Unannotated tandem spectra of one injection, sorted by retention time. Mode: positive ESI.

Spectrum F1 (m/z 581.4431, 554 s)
186.1191; 8.7%
215.1474; 12.9%
244.1641; 9.0%
273.1904; 12.9%
282.2818; 24.9%
324.2953; 8.6%
367.3559; 6.1%
578.5188; 5.9%
579.5449; 16.9%
581.4383; 100.0%

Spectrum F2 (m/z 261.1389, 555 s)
114.0724; 100.0%
241.8882; 80.9%

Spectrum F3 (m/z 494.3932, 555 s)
98.9846; 100.0%
119.0935; 9.8%
267.1722; 27.5%
268.1674; 7.4%
278.0869; 8.9%
329.2671; 7.8%
435.3707; 14.7%
436.3585; 8.5%
492.5035; 8.5%
492.5490; 7.4%

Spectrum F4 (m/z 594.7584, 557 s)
81.0299; 17.3%
87.0435; 22.2%
117.0889; 100.0%
175.1331; 67.5%
186.1248; 30.8%
215.1489; 32.3%
233.1712; 40.9%
291.2138; 20.8%
309.3246; 19.9%
310.3154; 30.2%

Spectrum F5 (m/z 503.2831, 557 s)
85.1035; 12.7%
98.9845; 37.3%
168.0784; 13.0%
174.0234; 10.8%
205.1761; 9.7%
366.1591; 10.2%
457.2650; 11.0%
463.7363; 9.7%
501.3561; 17.4%
503.2833; 100.0%

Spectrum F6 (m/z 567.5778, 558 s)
281.2939; 16.1%
282.2794; 98.2%
283.2833; 18.2%
299.3066; 16.9%
309.3258; 9.6%
310.3094; 93.7%
311.3120; 21.9%
327.3381; 18.2%
565.5659; 100.0%
567.5737; 7.4%

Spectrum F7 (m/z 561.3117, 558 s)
124.0878; 6.7%
281.2998; 8.9%
282.2329; 6.6%
282.2792; 99.8%
299.3026; 11.6%
309.3262; 11.4%
310.3099; 100.0%
311.3088; 9.4%
327.3342; 21.4%
559.3818; 21.4%

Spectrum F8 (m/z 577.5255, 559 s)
115.0789; 23.8%
117.0879; 33.7%
135.0047; 9.9%
214.1464; 12.5%
391.3517; 10.2%
574.3541; 11.2%
574.4018; 25.4%
574.9549; 12.2%
575.3724; 30.0%
575.4175; 100.0%

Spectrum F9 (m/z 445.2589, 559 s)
163.1509; 38.7%
166.1392; 47.3%
210.0194; 44.1%
241.0267; 33.4%
241.0811; 34.4%
295.1567; 32.3%
399.2398; 51.6%
427.1263; 34.4%
443.2966; 100.0%
443.3348; 65.6%

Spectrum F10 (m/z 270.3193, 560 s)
98.9814; 50.0%
123.1126; 60.5%
173.9785; 100.0%
179.1047; 89.4%
233.1998; 76.3%
234.1900; 71.0%

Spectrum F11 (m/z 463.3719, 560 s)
98.9841; 100.0%
116.9945; 13.4%
206.1977; 5.3%
225.0340; 9.3%
227.2016; 5.1%
265.0228; 8.5%
273.1384; 5.9%
288.2619; 6.1%
297.0728; 5.1%
461.3733; 6.7%

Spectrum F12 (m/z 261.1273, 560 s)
175.0704; 100.0%
200.2008; 87.5%
206.0820; 55.0%
232.0319; 72.5%
235.0891; 77.5%

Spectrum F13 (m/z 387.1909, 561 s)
81.0689; 18.3%
101.0950; 27.8%
133.0639; 27.0%
168.0775; 24.6%
282.6873; 17.5%
286.3246; 12.7%
293.3000; 25.4%
385.2551; 100.0%

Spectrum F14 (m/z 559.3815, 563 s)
124.0890; 40.7%
125.0944; 11.5%
175.1327; 10.4%
269.1227; 12.9%
270.2820; 16.9%
299.9996; 9.8%
515.3200; 16.0%
556.5372; 16.0%
557.5339; 19.4%
559.3832; 100.0%

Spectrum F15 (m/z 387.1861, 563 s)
133.0851; 46.1%
135.1216; 63.4%
201.1124; 42.3%
227.0779; 34.6%
304.3043; 51.9%
341.1794; 40.4%
371.2363; 98.0%
385.2551; 84.6%
385.2953; 100.0%

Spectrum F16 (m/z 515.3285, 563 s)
97.1030; 43.1%
98.9814; 100.0%
209.1569; 63.1%
270.2755; 58.5%
277.1799; 41.6%
430.9076; 43.1%
485.9400; 46.2%
494.4983; 53.9%
495.3763; 47.7%
512.4976; 90.8%

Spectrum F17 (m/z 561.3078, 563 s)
124.0847; 36.1%
281.2954; 8.3%
282.2791; 100.0%
283.2782; 7.3%
299.3026; 11.4%
309.3238; 10.0%
310.3106; 68.1%
327.3327; 14.4%
457.2760; 6.8%
559.3798; 67.8%

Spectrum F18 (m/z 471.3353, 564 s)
135.1138; 5.3%
175.1256; 6.5%
217.1074; 3.8%
267.1491; 4.2%
397.2422; 3.4%
425.2984; 3.8%
468.5576; 7.1%
469.2627; 6.1%
469.4013; 4.0%
471.3299; 100.0%

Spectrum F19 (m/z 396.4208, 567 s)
83.0859; 6.5%
159.1517; 10.2%
172.1696; 8.5%
173.1006; 10.9%
173.1774; 5.6%
215.1102; 5.3%
225.0898; 7.3%
228.2073; 5.1%
394.3131; 7.7%
396.4228; 100.0%

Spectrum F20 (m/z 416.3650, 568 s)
149.0957; 4.6%
150.0701; 8.4%
151.0769; 49.2%
152.0852; 14.5%
153.0815; 4.6%
177.0910; 10.4%
191.1103; 11.4%
205.1199; 4.6%
414.3312; 7.5%
416.3655; 100.0%

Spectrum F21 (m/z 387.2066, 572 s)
97.0605; 30.5%
109.0642; 21.0%
143.0885; 21.0%
148.9822; 23.8%
233.2224; 34.3%
283.1467; 26.7%
371.2310; 40.0%
385.2565; 100.0%
385.2948; 63.8%
385.3394; 58.1%

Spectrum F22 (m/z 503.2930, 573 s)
145.0826; 44.1%
233.1241; 29.0%
359.2021; 25.8%
381.2463; 37.6%
383.2012; 28.0%
457.2684; 31.2%
459.3506; 26.9%
478.3591; 50.5%
501.3484; 81.7%
501.3851; 100.0%

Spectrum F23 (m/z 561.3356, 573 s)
121.0984; 10.3%
124.0868; 55.9%
167.0717; 18.5%
264.2664; 29.6%
281.2939; 11.4%
282.2780; 48.4%
310.3088; 49.3%
327.3383; 12.2%
559.3792; 100.0%
561.3293; 87.5%

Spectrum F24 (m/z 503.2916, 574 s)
98.9840; 47.2%
151.0709; 58.5%
159.0749; 79.2%
161.1162; 52.8%
311.2891; 100.0%
319.1454; 60.4%
360.3552; 50.9%
457.2674; 64.2%
501.3044; 100.0%
501.3844; 69.8%

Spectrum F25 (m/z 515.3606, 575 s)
145.0806; 6.2%
171.1062; 5.1%
256.2642; 6.0%
311.2861; 5.0%
321.2323; 4.8%
485.8444; 6.0%
512.1914; 5.0%
512.5047; 11.8%
513.5333; 7.0%
515.3549; 100.0%

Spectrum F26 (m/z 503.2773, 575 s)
85.0973; 11.8%
89.0619; 10.5%
98.9824; 31.9%
133.0096; 10.5%
331.1678; 9.9%
369.2350; 9.5%
457.2838; 23.0%
500.3885; 9.2%
501.3837; 21.7%
503.2789; 100.0%

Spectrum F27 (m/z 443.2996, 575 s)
95.0848; 66.7%
175.1356; 84.6%
183.8163; 64.1%
191.0086; 89.8%
234.2066; 59.0%
237.1063; 53.8%
263.1910; 76.9%
360.0280; 59.0%
441.1286; 100.0%
441.2762; 82.1%

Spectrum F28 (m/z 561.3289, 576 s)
124.0869; 53.7%
282.2789; 26.0%
309.3218; 9.9%
310.3078; 43.6%
311.3075; 8.2%
357.2233; 6.4%
559.3318; 13.8%
559.3811; 100.0%
559.5090; 15.0%
561.3267; 80.9%

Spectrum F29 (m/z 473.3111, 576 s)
98.9820; 43.4%
101.0760; 5.7%
116.9952; 19.0%
233.1851; 10.5%
267.1711; 20.6%
337.2196; 5.5%
364.3008; 7.5%
435.3690; 6.5%
471.3304; 100.0%
473.3045; 17.4%

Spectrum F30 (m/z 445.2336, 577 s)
170.0651; 11.1%
191.9030; 10.3%
276.1180; 8.8%
276.9929; 8.5%
313.2638; 10.3%
326.2889; 8.5%
359.0253; 10.0%
399.3102; 10.6%
443.3259; 50.7%
445.2399; 100.0%

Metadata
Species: Homo sapiens
MS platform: maXis impact HD
Material: stool (fecal swab)
Method: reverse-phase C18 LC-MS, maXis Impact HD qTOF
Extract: 90% ethanol-water
Study: American Gut Phase 1 - Metabolomics
Keywords: human, stool, fecal, metabolome
